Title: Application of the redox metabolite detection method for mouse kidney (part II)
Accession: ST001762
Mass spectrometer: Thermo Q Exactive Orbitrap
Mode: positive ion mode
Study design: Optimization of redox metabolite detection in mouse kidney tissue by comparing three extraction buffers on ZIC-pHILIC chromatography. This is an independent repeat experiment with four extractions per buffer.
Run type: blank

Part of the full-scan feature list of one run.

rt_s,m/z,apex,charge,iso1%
489,130.159,8.1e5,-,-
492,685.203,3.8e4,-,-
494,74.096,5.2e6,-,-
495,493.350,5.9e4,-,-
495,233.174,4.9e4,-,-
497,104.071,6.8e5,1,5
497,208.133,4.3e4,-,-
497,220.182,3.7e4,-,-
500,86.060,7.8e4,-,-
503,304.899,7.6e4,-,-
503,98.984,3.5e4,-,-
504,366.874,5.6e4,-,-
504,154.134,5.5e4,-,-
506,184.920,4.3e4,-,-
506,128.071,3.7e4,-,-
506,243.936,3.5e4,-,-
507,74.096,4.8e6,-,-
507,139.050,6.2e4,-,-
512,186.160,1.0e5,-,-
515,664.461,3.4e4,-,-
516,404.859,4.3e4,-,-
516,239.128,3.4e4,-,-
518,139.050,4.9e4,-,-
525,128.953,1.1e6,-,-
525,104.071,5.8e5,-,-
528,223.096,3.5e4,-,-
531,139.050,5.7e4,-,-
533,130.159,6.4e5,-,-
533,100.024,5.3e4,-,-
534,74.099,4.6e4,-,-
536,399.891,3.6e4,-,-
536,181.122,3.6e4,-,-
540,339.131,3.5e4,-,-
542,322.910,1.7e5,-,-
542,218.936,6.7e4,-,-
542,115.095,4.9e4,-,-
543,300.884,3.8e4,-,-
545,139.050,5.8e4,-,-
545,482.836,4.3e4,-,-
545,457.158,4.1e4,-,-
545,391.960,3.6e4,-,-
549,156.077,6.2e4,-,-
551,74.096,5.0e6,-,-
551,104.071,5.9e5,-,-
551,101.107,4.4e4,-,-
552,146.165,1.6e6,-,-
552,164.128,6.1e4,-,-
555,278.902,5.8e4,-,-
557,140.959,9.4e4,-,-
557,382.877,5.3e4,-,-
558,74.096,4.9e6,-,-
561,74.096,4.5e6,-,-
561,202.933,5.0e4,-,-
561,323.909,4.0e4,-,-
564,400.887,1.2e5,1,35
566,238.099,3.6e4,-,-
570,128.953,1.0e6,-,-
572,221.074,3.4e4,-,-
576,139.050,6.1e4,-,-
576,180.939,3.4e4,-,-
579,183.168,5.5e4,-,-
581,183.149,8.9e4,-,-
582,169.086,3.6e4,-,-
584,114.111,3.8e4,-,-
584,125.038,3.8e4,-,-
584,391.960,3.5e4,-,-
585,424.864,3.5e4,-,-
587,340.882,7.5e4,-,-
588,464.144,4.7e4,-,-
590,146.980,3.0e5,-,-
590,202.068,9.5e4,-,-
590,379.901,3.7e4,-,-
591,117.959,6.1e4,-,-
591,158.986,3.6e4,-,-
593,74.096,7.1e6,-,-
593,146.165,2.3e6,-,-
593,128.953,1.3e6,-,-
593,139.123,1.1e6,1,9
593,210.196,6.5e5,1,13
593,182.165,5.6e5,-,-
593,184.181,2.8e5,-,-
593,123.040,2.6e5,1,14
593,156.149,9.8e4,-,-
593,141.138,9.6e4,-,-
593,156.991,9.6e4,-,-
593,89.107,8.1e4,-,-
593,212.212,6.4e4,-,-
593,131.118,6.3e4,-,-
593,158.165,6.2e4,-,-
593,159.149,6.1e4,-,-
593,106.086,5.4e4,-,-
593,160.181,4.9e4,-,-
593,116.002,4.4e4,-,-
593,117.066,3.7e4,-,-
593,126.066,3.6e4,-,-
593,125.107,3.5e4,-,-
594,296.918,3.8e4,-,-
597,153.139,3.6e4,-,-
597,185.184,3.4e4,-,-
600,74.098,6.9e4,-,-
600,128.071,3.6e4,-,-
602,274.910,1.1e5,-,-
609,74.096,5.0e6,-,-
611,74.099,3.7e4,-,-
611,304.937,3.6e4,-,-
611,189.148,3.5e4,-,-
613,167.154,8.3e4,-,-
613,437.345,3.5e4,-,-
615,457.158,3.6e4,-,-
615,303.902,3.4e4,-,-
620,74.096,4.1e6,-,-
620,128.953,1.2e6,-,-
624,280.899,4.3e4,-,-
624,173.136,3.9e4,-,-
626,308.885,9.7e4,-,-
626,250.188,4.7e4,-,-
626,402.883,4.3e4,-,-
626,391.960,3.7e4,-,-
628,198.949,4.3e4,-,-
628,145.985,3.6e4,-,-
631,379.902,3.9e4,-,-
631,194.154,3.6e4,-,-
631,117.102,3.5e4,-,-
631,292.908,3.5e4,-,-
633,74.096,4.1e6,-,-
633,141.051,7.4e4,-,-
633,396.916,5.5e4,-,-
633,127.112,3.6e4,-,-
637,185.165,5.2e4,-,-
637,114.111,3.5e4,-,-
639,173.165,4.5e4,-,-
639,465.376,3.7e4,-,-
642,170.129,4.9e4,-,-
642,116.002,3.7e4,-,-
642,758.220,3.7e4,-,-
644,457.158,3.6e4,-,-
644,612.181,3.5e4,-,-
644,296.918,3.5e4,-,-
646,185.153,4.4e4,-,-
648,611.185,4.1e4,-,-
648,206.067,3.7e4,-,-
648,179.064,3.6e4,-,-
648,300.884,3.6e4,-,-
648,121.966,3.4e4,-,-
650,132.102,4.1e4,-,-
650,102.091,3.7e4,-,-
650,180.939,3.6e4,-,-
650,350.326,3.4e4,-,-
652,74.096,4.1e6,-,-
652,131.162,4.0e4,-,-
655,499.205,4.3e4,-,-
655,391.960,4.0e4,-,-
655,280.899,3.7e4,-,-
655,401.887,3.7e4,-,-
657,130.933,8.8e4,-,-
659,304.936,4.2e4,-,-
659,287.221,3.6e4,-,-
661,122.006,6.3e4,-,-
670,74.096,4.1e6,-,-
672,318.900,6.7e4,-,-
672,139.050,5.8e4,-,-
672,73.065,4.1e4,-,-
672,199.123,3.9e4,-,-
672,186.185,3.5e4,-,-
674,146.165,1.8e6,-,-
674,128.953,1.2e6,-,-
674,234.917,2.4e5,-,-
674,268.893,2.1e5,-,-
674,220.919,9.6e4,-,-
674,260.912,5.1e4,-,-
674,322.295,4.9e4,-,-
674,274.893,4.4e4,-,-
674,148.025,4.2e4,-,-
674,156.138,4.0e4,-,-
674,166.097,3.9e4,-,-
674,263.910,3.6e4,-,-
674,147.080,3.5e4,-,-
674,287.221,3.4e4,-,-
676,116.107,3.8e4,-,-
679,374.857,6.6e4,-,-
679,404.859,3.7e4,-,-
679,137.060,3.7e4,-,-
679,149.060,3.5e4,-,-
679,138.091,3.5e4,-,-
681,154.948,7.4e4,-,-
681,333.334,4.2e4,-,-
681,611.184,4.1e4,-,-
681,464.144,3.8e4,-,-
681,215.164,3.5e4,-,-
685,250.891,6.4e4,-,-
685,382.877,4.3e4,-,-
685,89.060,3.5e4,-,-
687,250.086,3.8e4,-,-
687,125.038,3.4e4,-,-
689,74.096,3.7e6,-,-
689,139.050,6.6e4,-,-
689,177.055,4.5e4,-,-
689,332.162,3.7e4,-,-
689,238.099,3.4e4,-,-
689,195.974,3.4e4,-,-
692,218.895,7.9e4,-,-
692,188.129,4.7e4,-,-
692,153.127,4.6e4,-,-
692,117.102,3.8e4,-,-
692,280.162,3.7e4,-,-
694,339.131,3.5e4,-,-
696,148.025,3.6e4,-,-
700,452.880,3.6e4,-,-
703,116.002,4.1e4,-,-
705,82.014,7.6e4,-,-
705,340.248,4.0e4,-,-
707,212.164,4.7e4,-,-
707,229.199,4.5e4,-,-
707,109.101,3.7e4,-,-
707,100.039,3.5e4,-,-
709,142.938,1.9e5,-,-
709,287.221,4.2e4,-,-
709,206.067,4.1e4,-,-
709,180.894,4.0e4,-,-
709,223.063,3.9e4,-,-
709,183.101,3.8e4,-,-
709,273.960,3.8e4,-,-
709,256.263,3.7e4,-,-
711,204.913,7.9e4,-,-
711,218.974,4.2e4,-,-
711,199.930,4.0e4,-,-
713,164.920,2.2e5,-,-
713,198.896,6.5e4,-,-
713,238.888,6.3e4,-,-
713,304.860,3.8e4,-,-
713,234.148,3.5e4,-,-
716,156.102,4.0e4,-,-
716,194.154,3.8e4,-,-
716,464.144,3.7e4,-,-
716,125.038,3.6e4,-,-
722,139.123,4.8e5,-,-
722,415.042,3.8e4,-,-
731,187.144,4.0e4,-,-
731,174.001,3.6e4,-,-
731,163.112,3.5e4,-,-
731,452.880,3.4e4,-,-
733,321.913,4.2e4,-,-
733,256.175,3.5e4,-,-
733,179.064,3.4e4,-,-
735,280.105,3.4e4,-,-
735,408.272,3.4e4,-,-
737,183.102,3.8e4,-,-
737,268.104,3.5e4,-,-
740,74.096,3.4e6,-,-
742,146.165,1.8e6,-,-
742,234.148,3.8e4,-,-
742,129.091,3.8e4,-,-
742,180.102,3.6e4,-,-
742,201.160,3.5e4,-,-
744,74.096,3.9e6,-,-
744,128.953,1.2e6,-,-
744,125.096,4.8e4,-,-
744,156.138,3.9e4,-,-
744,170.925,3.8e4,-,-
744,220.182,3.8e4,-,-
744,545.461,3.7e4,-,-
746,139.050,5.6e4,-,-
746,250.086,4.6e4,-,-
746,284.867,4.2e4,-,-
746,417.238,3.7e4,-,-
748,253.179,4.9e4,-,-
748,116.002,3.9e4,-,-
751,114.091,4.0e5,-,-
751,304.936,4.0e4,-,-
751,239.128,3.5e4,-,-
753,302.868,5.5e4,-,-
753,109.101,4.2e4,-,-
753,257.967,3.6e4,-,-
755,185.153,3.9e4,-,-
755,186.185,3.8e4,-,-
755,115.095,3.6e4,-,-
757,572.488,3.9e4,-,-
757,371.101,3.5e4,-,-
759,139.050,5.7e4,-,-
759,180.939,4.0e4,-,-
761,166.097,3.7e4,-,-
761,220.177,3.6e4,-,-
766,340.248,3.7e4,-,-
766,492.404,3.4e4,-,-
766,521.381,3.4e4,-,-
772,128.953,1.1e6,-,-
777,74.096,3.6e6,-,-
777,366.874,3.6e4,-,-
779,90.091,3.9e4,-,-
779,265.179,3.9e4,-,-
779,199.123,3.8e4,-,-
779,98.984,3.4e4,-,-
781,128.953,1.2e6,-,-
781,226.936,7.1e4,-,-
781,168.123,3.4e4,-,-
788,340.248,5.4e4,-,-
788,684.202,4.1e4,-,-
788,185.165,4.0e4,-,-
788,493.349,3.9e4,-,-
788,296.918,3.6e4,-,-
788,215.164,3.4e4,-,-
790,417.238,3.7e4,-,-
790,280.104,3.5e4,-,-
792,142.948,4.9e4,-,-
792,189.148,3.4e4,-,-
794,74.096,3.9e6,-,-
794,136.062,1.8e5,-,-
794,139.050,6.3e4,-,-
794,260.912,6.2e4,-,-
794,332.162,3.7e4,-,-
794,128.070,3.4e4,-,-
796,164.930,3.7e4,-,-
796,160.181,3.6e4,-,-
796,101.060,3.6e4,-,-
796,183.138,3.5e4,-,-
798,116.071,5.9e4,-,-
798,187.144,3.6e4,-,-
801,342.170,3.9e4,-,-
801,201.160,3.6e4,-,-
803,74.096,3.6e6,-,-
805,132.102,3.9e4,-,-
809,339.131,3.6e4,-,-
809,141.138,3.5e4,-,-
812,89.107,4.3e4,-,-
812,116.002,3.5e4,-,-
812,137.060,3.5e4,-,-
814,139.050,5.4e4,-,-
816,201.160,3.4e4,-,-
818,74.096,3.9e6,-,-
822,128.953,1.1e6,-,-
822,236.897,1.1e5,-,-
822,250.051,1.0e5,-,-
825,332.162,3.7e4,-,-
825,202.933,3.5e4,-,-
831,284.867,4.7e4,-,-
833,74.096,3.4e6,-,-
833,128.953,1.2e6,-,-
833,184.920,4.7e4,-,-
833,489.398,4.0e4,-,-
836,178.903,6.3e4,-,-
836,457.158,5.0e4,-,-
838,274.893,3.7e4,-,-
841,114.091,4.2e5,-,-
841,280.162,4.0e4,-,-
841,366.874,3.4e4,-,-
844,128.953,1.0e6,-,-
852,156.077,4.5e4,-,-
853,209.165,3.7e4,-,-
853,417.238,3.6e4,-,-
855,74.096,4.1e6,-,-
855,137.984,3.5e4,-,-
859,74.096,4.0e6,-,-
861,139.050,6.4e4,-,-
862,128.953,9.8e5,-,-
865,391.960,3.5e4,-,-
870,139.123,6.2e5,-,-
873,324.828,3.8e4,-,-
876,234.148,3.9e4,-,-
877,237.909,5.1e4,-,-
879,218.864,7.2e4,-,-
880,282.932,4.1e4,-,-
883,184.889,1.4e5,-,-
885,74.096,4.0e6,-,-
885,139.123,6.8e5,-,-
889,128.953,9.2e5,-,-
889,257.932,4.6e4,-,-
891,162.907,1.4e5,-,-
900,175.119,5.8e4,-,-
901,224.881,6.5e4,-,-
903,240.884,5.1e4,-,-
904,128.953,9.8e5,-,-
904,492.404,3.4e4,-,-
912,496.810,3.5e4,-,-
913,170.925,3.6e4,-,-
915,128.953,9.8e5,-,-
915,258.857,4.0e4,-,-
915,239.127,3.9e4,-,-
916,114.091,4.0e5,-,-
919,290.853,3.9e4,-,-
922,74.096,3.4e6,-,-
931,74.096,3.4e6,-,-
931,157.086,4.0e4,-,-
933,128.953,9.3e5,-,-
937,322.295,3.8e4,-,-
948,273.253,5.3e4,-,-
948,103.955,4.7e4,-,-
949,128.953,9.4e5,-,-
949,114.091,4.5e5,-,-
949,139.050,7.2e4,-,-
949,290.268,3.4e4,-,-
952,74.098,3.8e4,-,-
975,74.096,3.6e6,-,-
978,74.098,3.5e4,-,-
982,252.123,3.6e4,-,-
994,128.953,9.0e5,-,-
995,74.096,3.5e6,-,-
1000,452.881,9.1e4,-,-
1004,378.900,1.1e5,1,30
1006,114.091,4.7e5,-,-
1010,74.096,3.6e6,-,-
